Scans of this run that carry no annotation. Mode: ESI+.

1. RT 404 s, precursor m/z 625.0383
m/z (Th),int (%)
623.031,18
622.029,100
558.016,4
540.006,11
477.990,4
475.994,3
455.988,2
415.973,2
413.977,2
393.971,3

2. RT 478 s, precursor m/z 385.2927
m/z (Th),int (%)
385.293,100
325.321,5
324.324,27

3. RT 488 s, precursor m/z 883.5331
m/z (Th),int (%)
883.530,25
880.495,13
879.496,10
601.518,15
578.526,29
577.520,43
286.992,12
285.024,8
283.019,100
184.074,12

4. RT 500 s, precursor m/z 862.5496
m/z (Th),int (%)
806.573,9
603.521,15
602.520,34
601.518,100
600.505,17
599.501,35
337.271,7
284.022,7
283.020,16
184.073,8

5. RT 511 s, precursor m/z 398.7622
m/z (Th),int (%)
355.216,9
338.208,17
337.205,68
319.196,33
312.298,22
311.295,100
163.016,15
154.945,9
124.998,9
115.959,9

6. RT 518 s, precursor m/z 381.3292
m/z (Th),int (%)
381.330,100
365.301,8
363.320,13
347.289,6
145.043,16
131.031,6
129.049,22
127.032,7
113.018,5
111.037,9

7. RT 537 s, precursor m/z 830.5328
m/z (Th),int (%)
830.533,13
732.549,4
575.502,24
574.493,27
573.488,100
313.275,7
239.236,6
184.073,13
109.101,4
95.087,5

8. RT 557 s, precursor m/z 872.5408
m/z (Th),int (%)
806.562,24
805.557,50
804.552,100
746.483,15
745.477,32
621.486,40
599.510,14
272.031,14
184.073,13
146.982,24

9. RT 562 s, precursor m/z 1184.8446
m/z (Th),int (%)
806.562,22
805.555,50
804.551,100
783.571,15
782.570,30
780.545,19
746.479,13
745.478,28
621.485,21
184.074,96

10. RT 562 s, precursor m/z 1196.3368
m/z (Th),int (%)
807.567,9
806.561,21
805.556,49
804.553,100
746.484,16
745.480,25
622.488,8
621.486,21
184.072,10
146.983,12

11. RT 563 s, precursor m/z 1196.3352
m/z (Th),int (%)
807.571,9
806.563,19
805.556,49
804.553,100
746.485,12
745.480,27
622.489,10
621.487,25
184.075,7
146.981,18

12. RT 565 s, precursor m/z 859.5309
m/z (Th),int (%)
857.518,16
804.551,31
621.488,14
602.519,13
601.515,40
600.503,35
599.504,83
283.020,100
184.073,75
146.981,17

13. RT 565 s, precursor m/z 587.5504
m/z (Th),int (%)
587.550,100
586.050,3
558.013,8
502.332,3
369.199,2
184.072,2
140.068,4
109.105,2

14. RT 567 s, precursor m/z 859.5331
m/z (Th),int (%)
857.515,16
805.555,13
804.554,35
745.477,18
621.483,12
601.517,38
600.508,44
599.505,93
283.018,100
184.074,71

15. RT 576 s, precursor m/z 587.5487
m/z (Th),int (%)
587.549,100
558.016,1

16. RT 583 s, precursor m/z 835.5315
m/z (Th),int (%)
578.518,16
577.517,41
576.507,48
575.504,100
574.492,13
573.487,36
263.237,7
239.237,10
184.074,45
146.981,9

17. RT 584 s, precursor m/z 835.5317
m/z (Th),int (%)
578.518,13
577.519,43
576.509,46
575.503,100
574.487,13
573.486,29
263.236,7
239.241,8
184.074,49
146.982,10

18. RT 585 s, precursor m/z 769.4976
m/z (Th),int (%)
769.501,15
766.538,19
630.558,10
629.547,28
625.515,10
597.488,11
337.275,18
195.004,75
184.073,100
164.009,19

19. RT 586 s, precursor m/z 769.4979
m/z (Th),int (%)
769.502,13
766.533,9
630.555,8
629.549,33
603.535,9
597.489,9
337.273,13
195.003,55
184.074,100
164.008,19

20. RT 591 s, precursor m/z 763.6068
m/z (Th),int (%)
760.583,7
458.237,12
457.232,60
394.301,11
393.297,47
337.274,6
185.076,12
184.073,100
164.008,5
120.966,4

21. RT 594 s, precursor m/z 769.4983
m/z (Th),int (%)
769.493,14
766.534,7
630.552,22
629.551,49
597.486,6
575.506,11
337.275,26
195.003,73
184.073,100
164.008,10

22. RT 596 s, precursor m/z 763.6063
m/z (Th),int (%)
760.579,6
458.236,15
457.233,68
439.221,5
393.298,12
337.273,6
185.077,10
184.074,100
164.008,5
120.966,5

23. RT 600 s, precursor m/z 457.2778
m/z (Th),int (%)
457.277,100
267.122,5
237.111,7
223.094,5

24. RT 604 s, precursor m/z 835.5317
m/z (Th),int (%)
578.521,14
577.518,40
576.507,42
575.503,100
573.488,8
313.275,4
239.237,6
184.074,39
123.117,4
95.086,7

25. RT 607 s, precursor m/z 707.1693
m/z (Th),int (%)
707.169,100
705.491,2
606.486,3
361.030,3
357.069,8
356.077,3
355.066,4
224.062,2
184.075,6
181.085,2

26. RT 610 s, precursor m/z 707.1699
m/z (Th),int (%)
707.169,100
705.455,9
705.381,7
606.480,10
299.066,8
294.215,17
293.210,19
277.216,8
184.073,25
181.087,7

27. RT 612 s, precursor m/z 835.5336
m/z (Th),int (%)
578.523,11
577.519,33
576.505,40
575.503,100
573.487,3
313.273,7
263.235,5
239.238,10
184.074,31
123.119,3

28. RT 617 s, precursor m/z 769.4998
m/z (Th),int (%)
769.500,22
630.555,6
629.550,11
597.485,8
576.508,8
575.504,12
337.276,7
195.003,100
185.076,5
184.074,83

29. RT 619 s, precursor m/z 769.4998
m/z (Th),int (%)
769.497,24
630.556,3
629.548,11
597.486,8
576.505,8
575.504,14
337.275,6
195.003,100
185.078,4
184.073,84

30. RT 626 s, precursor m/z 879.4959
m/z (Th),int (%)
879.494,100
623.258,5
603.537,7
601.522,5
461.193,5
437.214,5
305.004,7
286.990,93
283.018,25
255.122,7

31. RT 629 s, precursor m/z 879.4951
m/z (Th),int (%)
879.494,100
791.477,5
623.258,6
575.505,7
305.986,4
305.002,7
287.995,8
286.992,97
283.020,42
152.070,5

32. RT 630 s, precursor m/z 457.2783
m/z (Th),int (%)
457.275,100
455.228,5
313.168,4
197.080,4
193.084,4
181.086,3
177.090,3
137.059,4
123.081,4
123.044,8

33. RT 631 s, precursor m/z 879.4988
m/z (Th),int (%)
879.497,90
877.483,9
763.439,4
575.503,5
305.979,5
305.002,10
286.990,100
283.018,25

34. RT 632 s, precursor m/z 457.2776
m/z (Th),int (%)
457.278,100
455.285,3
329.155,3
295.156,4
237.112,4
224.097,3
209.080,6
153.089,3
139.074,3
137.060,3

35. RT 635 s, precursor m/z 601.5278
m/z (Th),int (%)
601.526,100
599.508,4
599.472,4
598.624,3
557.506,3
223.096,2
209.077,3
195.101,3
181.086,3
109.101,2

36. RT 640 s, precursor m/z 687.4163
m/z (Th),int (%)
687.412,100
685.569,12
685.436,35
589.484,5
551.500,6
397.184,3
313.158,4
255.121,4
237.114,4
179.145,3

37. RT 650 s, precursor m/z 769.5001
m/z (Th),int (%)
769.500,22
633.502,4
599.497,8
597.484,8
576.506,6
575.506,17
196.007,6
195.003,100
184.073,51
95.086,3

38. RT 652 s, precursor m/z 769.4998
m/z (Th),int (%)
769.495,17
633.510,6
599.506,4
598.489,5
597.486,7
576.509,5
575.503,11
195.003,100
184.074,44
176.993,4

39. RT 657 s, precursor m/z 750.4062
m/z (Th),int (%)
713.389,6
712.383,19
711.381,45
710.381,57
709.378,100
634.514,7
633.505,10
576.508,19
575.506,24
337.272,4

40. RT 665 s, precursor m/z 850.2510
m/z (Th),int (%)
429.089,30
372.100,21
371.101,49
359.028,30
357.068,22
356.072,48
355.069,100
341.017,22
299.061,40
223.064,30

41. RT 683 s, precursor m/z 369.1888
m/z (Th),int (%)
369.192,41
367.208,59
367.172,48
309.130,43
237.110,100
209.075,52
183.065,44
181.083,49
179.105,42
123.041,52

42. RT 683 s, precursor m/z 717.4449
m/z (Th),int (%)
717.442,100
623.502,17
621.484,9
601.519,10
599.501,8
578.522,11
577.518,27
462.215,9
461.206,31
437.203,14

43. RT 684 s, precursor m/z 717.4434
m/z (Th),int (%)
717.444,100
623.503,16
621.484,11
601.518,18
578.523,15
577.519,30
461.203,37
437.205,20
306.282,10
124.936,13

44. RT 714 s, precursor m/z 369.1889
m/z (Th),int (%)
369.192,74
367.201,73
367.170,86
237.109,100
223.096,78
197.079,50
183.062,70
181.083,89
179.068,81
123.043,55

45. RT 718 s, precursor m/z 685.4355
m/z (Th),int (%)
685.435,100

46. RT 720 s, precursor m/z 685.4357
m/z (Th),int (%)
685.435,100

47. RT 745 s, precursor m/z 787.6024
m/z (Th),int (%)
787.596,44
785.408,3
739.413,6
624.557,5
623.554,6
205.047,4
192.004,5
188.040,6
187.036,100
184.073,10

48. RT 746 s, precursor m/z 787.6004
m/z (Th),int (%)
787.600,52
784.191,4
740.434,6
739.424,4
623.555,9
198.975,6
195.002,4
188.040,13
187.036,100
184.072,12

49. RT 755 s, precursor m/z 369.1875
m/z (Th),int (%)
367.209,39
309.164,33
237.107,94
235.132,46
223.090,50
209.080,50
195.059,32
181.080,57
123.042,100

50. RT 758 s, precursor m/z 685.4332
m/z (Th),int (%)
685.438,100
683.626,10
683.433,13
439.384,8
369.191,6
269.135,7
237.107,7
220.103,6
195.099,12
123.043,10

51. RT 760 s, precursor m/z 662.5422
m/z (Th),int (%)
662.542,100
495.258,10
461.359,46
440.381,24
439.379,65
235.091,10
183.173,17

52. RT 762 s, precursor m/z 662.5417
m/z (Th),int (%)
662.539,100
659.505,10
467.404,10
462.365,12
461.361,41
440.392,10
439.375,67
411.360,8
183.174,14
179.107,11

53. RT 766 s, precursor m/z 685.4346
m/z (Th),int (%)
685.434,100
683.630,13
683.447,7
683.303,8
407.218,5
381.181,5
379.168,5
237.107,6
181.084,9
123.042,5

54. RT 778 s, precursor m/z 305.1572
m/z (Th),int (%)
305.157,100
303.139,26
212.239,9
167.993,8
123.040,5

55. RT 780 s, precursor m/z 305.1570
m/z (Th),int (%)
305.158,100
303.140,14
167.994,5

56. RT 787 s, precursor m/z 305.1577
m/z (Th),int (%)
305.157,100
303.142,12
167.995,13

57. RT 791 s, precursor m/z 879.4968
m/z (Th),int (%)
879.498,95
604.536,4
603.533,12
601.521,5
305.000,9
287.993,6
286.991,100
283.019,40
268.981,3
226.953,3

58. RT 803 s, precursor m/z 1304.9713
m/z (Th),int (%)
1304.971,20
713.958,6
711.956,16
704.959,5
703.959,39
702.965,16
701.961,100
685.952,6
683.953,18
622.029,4

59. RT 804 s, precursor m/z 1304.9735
m/z (Th),int (%)
1304.967,19
713.954,10
711.955,21
704.960,8
703.959,45
702.961,9
701.961,100
685.944,9
683.956,21
622.023,3

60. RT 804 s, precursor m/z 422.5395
m/z (Th),int (%)
319.880,8
232.925,8
214.910,10
188.916,11
167.021,13
149.012,34
131.001,100
112.993,20

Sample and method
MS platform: maXis
Sample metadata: blank injection
Run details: method: C18 RP-UPLC, Bruker maXis Impact QTOF; extract: ethanol; material: food
Title: ONR - Human Diet - QTOF
Accession: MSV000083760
